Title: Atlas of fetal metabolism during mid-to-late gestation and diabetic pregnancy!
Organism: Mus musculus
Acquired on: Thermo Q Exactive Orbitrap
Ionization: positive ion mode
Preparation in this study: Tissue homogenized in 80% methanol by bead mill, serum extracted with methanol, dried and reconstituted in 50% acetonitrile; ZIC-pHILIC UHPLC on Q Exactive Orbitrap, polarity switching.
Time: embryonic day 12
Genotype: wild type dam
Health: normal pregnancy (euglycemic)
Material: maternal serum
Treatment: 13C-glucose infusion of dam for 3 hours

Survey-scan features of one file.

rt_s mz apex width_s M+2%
380 191.1020 1.7e6 22 -
380 166.0526 1.1e6 19 4
380 203.1384 7.8e5 19 -
380 234.0761 7.4e5 65 -
384 175.1072 7.8e6 19 1
384 197.0890 6.1e5 19 -
400 169.0350 1.7e6 16 -
400 284.1328 4.8e5 32 18
403 241.1286 2.1e6 16 -
403 239.1380 4.7e5 57 -
410 183.0858 6.4e5 19 9
413 159.0507 3.2e6 16 -
413 156.0759 2.3e6 13 -
413 282.1171 1.8e6 16 -
413 288.1371 1.8e6 16 -
413 163.0595 1.4e6 19 -
413 258.1268 8.3e5 16 12
413 252.1067 8.0e5 16 -
413 283.1205 6.8e5 16 -
413 302.0695 5.0e5 19 17
413 284.1237 4.4e5 16 -
413 255.1167 4.4e5 19 -
416 198.0965 2.5e7 15 -
416 204.1166 1.2e7 12 1
416 199.0999 7.2e6 15 -
416 200.1032 5.1e6 15 -
416 201.1066 4.2e6 15 -
416 180.0860 2.7e6 15 -
416 713.0636 2.1e6 15 84
416 711.0665 1.8e6 15 -
416 186.1062 1.6e6 16 -
416 203.1132 1.5e6 12 -
416 202.1099 1.2e6 15 -
416 717.0577 1.0e6 15 -
416 181.0326 1.0e6 15 -
416 709.0695 8.8e5 15 -
416 142.0470 8.7e5 12 -
416 181.0893 7.5e5 15 -
416 158.1534 7.4e5 25 -
416 145.0490 5.5e5 15 -
